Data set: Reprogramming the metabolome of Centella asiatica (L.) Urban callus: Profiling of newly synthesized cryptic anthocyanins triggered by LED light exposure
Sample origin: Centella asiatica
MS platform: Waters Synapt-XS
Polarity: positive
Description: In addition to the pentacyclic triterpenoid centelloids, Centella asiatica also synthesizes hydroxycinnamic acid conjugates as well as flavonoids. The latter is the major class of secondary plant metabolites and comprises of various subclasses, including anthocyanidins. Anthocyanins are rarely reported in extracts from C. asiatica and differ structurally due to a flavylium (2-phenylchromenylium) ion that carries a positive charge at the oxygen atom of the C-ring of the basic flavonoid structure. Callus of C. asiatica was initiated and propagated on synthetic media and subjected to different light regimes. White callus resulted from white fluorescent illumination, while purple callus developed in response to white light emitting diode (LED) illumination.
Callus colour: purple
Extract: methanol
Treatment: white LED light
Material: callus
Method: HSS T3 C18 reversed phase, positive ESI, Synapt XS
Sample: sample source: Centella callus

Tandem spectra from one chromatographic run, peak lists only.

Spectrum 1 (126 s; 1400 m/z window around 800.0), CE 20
#m/e,rel. int.
120.0907,5
166.0986,100
167.1023,9

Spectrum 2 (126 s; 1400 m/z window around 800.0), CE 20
#m/e,rel. int.
120.0906,5
166.0986,100
167.1006,9
317.1011,2

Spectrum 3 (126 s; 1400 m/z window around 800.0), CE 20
#m/e,rel. int.
120.0909,3
166.0987,100
167.1023,9

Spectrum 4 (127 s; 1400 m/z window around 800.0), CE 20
#m/e,rel. int.
120.0907,3
166.0985,100
167.1024,9

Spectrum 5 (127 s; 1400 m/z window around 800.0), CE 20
#m/e,rel. int.
120.0891,3
166.0985,100
167.1021,8
249.0795,3

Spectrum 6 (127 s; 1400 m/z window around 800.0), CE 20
#m/e,rel. int.
120.0905,3
145.0576,2
166.0755,2
166.0986,100
167.1022,9
249.0791,3
317.0994,3

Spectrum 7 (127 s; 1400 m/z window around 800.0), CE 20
#m/e,rel. int.
120.0895,3
145.0569,3
166.0758,3
166.0986,100
167.1024,9
249.0814,4
312.1427,3
312.1576,2
317.0817,2
317.1029,4

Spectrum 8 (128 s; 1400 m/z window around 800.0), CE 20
#m/e,rel. int.
120.0905,4
127.0472,3
145.0575,3
166.0984,100
167.1026,9
249.0794,7
312.1519,5
317.1025,5

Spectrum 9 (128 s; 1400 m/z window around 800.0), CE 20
#m/e,rel. int.
120.0904,4
127.0485,4
145.0578,6
166.0985,100
167.1024,9
249.0793,9
312.1523,3
317.0819,4
317.1027,6

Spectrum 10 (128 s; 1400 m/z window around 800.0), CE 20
#m/e,rel. int.
120.0893,4
127.0513,4
145.0584,6
166.0984,100
167.1004,11
249.0793,8
312.1518,6
317.0931,6
317.1079,7

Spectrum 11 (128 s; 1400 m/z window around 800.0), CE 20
#m/e,rel. int.
120.0908,7
127.0495,4
145.0484,4
145.0597,7
166.0988,100
167.1023,13
249.0815,10
312.1449,4
317.0814,5
317.1039,8

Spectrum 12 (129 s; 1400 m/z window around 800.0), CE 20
#m/e,rel. int.
120.0899,5
127.0490,4
145.0602,6
166.0997,100
167.1026,10
249.0794,8
312.1482,5
317.1020,9
333.0786,3

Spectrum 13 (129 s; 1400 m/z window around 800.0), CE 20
#m/e,rel. int.
120.0910,4
127.0475,5
145.0524,6
145.0613,5
166.0984,100
167.1022,11
249.0795,9
317.0813,7
317.0995,8
317.1153,7

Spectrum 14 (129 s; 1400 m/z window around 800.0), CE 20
#m/e,rel. int.
120.0906,5
127.0484,5
145.0575,6
166.0987,100
167.1019,8
249.0713,8
249.0803,11
317.0934,7
317.1081,6
317.1195,4

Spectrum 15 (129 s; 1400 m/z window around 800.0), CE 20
#m/e,rel. int.
120.0909,6
127.0475,4
127.0537,4
145.0597,8
166.0985,100
167.1007,9
249.0798,9
317.0815,6
317.0994,6
317.1129,6

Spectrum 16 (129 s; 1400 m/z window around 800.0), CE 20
#m/e,rel. int.
120.0871,6
120.0945,7
127.0490,7
145.0573,6
166.0782,11
166.0983,100
167.1028,13
249.0800,14
317.1001,10
333.0798,3

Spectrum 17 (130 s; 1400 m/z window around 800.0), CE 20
#m/e,rel. int.
120.0907,7
145.0592,8
166.0984,100
167.1046,12
249.0761,12
249.0863,8
312.1410,5
312.1487,6
317.0800,6
317.1028,10

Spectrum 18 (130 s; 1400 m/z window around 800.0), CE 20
#m/e,rel. int.
120.0910,9
145.0608,8
166.0781,9
166.0987,100
167.1003,7
249.0782,8
249.0923,4
312.1500,5
317.0822,5
317.1015,10

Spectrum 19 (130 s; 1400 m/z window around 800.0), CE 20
#m/e,rel. int.
120.0917,8
127.0487,8
145.0531,6
145.0604,6
166.0985,100
167.1009,12
249.0745,6
249.0875,6
317.0881,4
317.1062,8

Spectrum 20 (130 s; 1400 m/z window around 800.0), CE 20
#m/e,rel. int.
120.0889,9
145.0593,7
166.0986,100
167.1031,10
249.0772,12
312.1348,3
312.1510,2
317.0694,3
317.1070,8

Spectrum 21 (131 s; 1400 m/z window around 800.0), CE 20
#m/e,rel. int.
120.0919,10
145.0560,12
166.0981,100
167.1024,10
249.0671,5
249.0766,11
249.0892,6
317.0819,5
317.0996,11
317.1207,6

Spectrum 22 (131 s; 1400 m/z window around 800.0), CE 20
#m/e,rel. int.
120.0851,10
166.0988,100
167.0961,8
167.1053,9
249.0754,8
312.1585,5
312.1769,4
317.0922,10
317.1093,9
317.1198,6

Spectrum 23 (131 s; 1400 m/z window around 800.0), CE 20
#m/e,rel. int.
120.0916,9
145.0559,10
166.0982,100
167.1005,14
249.0837,11
249.0984,6
317.0746,6
317.1042,8

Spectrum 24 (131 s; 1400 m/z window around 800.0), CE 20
#m/e,rel. int.
166.0983,100
167.1043,9
249.0712,8
249.0820,8
312.1429,4
312.1556,2
317.0742,3
317.1021,13
317.1306,3

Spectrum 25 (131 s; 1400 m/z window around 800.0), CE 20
#m/e,rel. int.
120.0905,10
127.0453,11
145.0526,6
145.0609,6
166.0988,100
249.0759,9
249.0887,7
317.0759,4
317.0928,6
317.1088,10

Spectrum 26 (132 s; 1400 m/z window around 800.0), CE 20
#m/e,rel. int.
145.0561,9
145.0632,12
166.0988,100
167.1028,9
249.0773,11
249.0859,11
317.0888,6
317.1028,8
317.1195,2

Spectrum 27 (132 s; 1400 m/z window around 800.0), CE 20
#m/e,rel. int.
145.0577,10
166.0775,5
166.0985,100
167.1009,14
249.0799,12
317.0963,9
317.1125,5
317.1315,3

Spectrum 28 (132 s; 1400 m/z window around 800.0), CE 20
#m/e,rel. int.
127.0493,13
145.0603,13
166.0985,100
167.1021,9
231.0677,8
249.0800,14
312.1654,6
317.0911,11
317.1082,7
317.1204,8

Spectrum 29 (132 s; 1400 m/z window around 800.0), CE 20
#m/e,rel. int.
120.0864,7
127.0451,17
145.0514,9
145.0602,11
145.0672,7
166.0982,100
167.1030,12
249.0797,12
317.0904,7
317.1169,6

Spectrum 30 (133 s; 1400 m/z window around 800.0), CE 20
#m/e,rel. int.
105.0281,10
127.0461,12
145.0481,8
145.0595,11
166.0983,100
167.1049,9
249.0772,16
317.0772,3
317.1022,9
317.1267,3
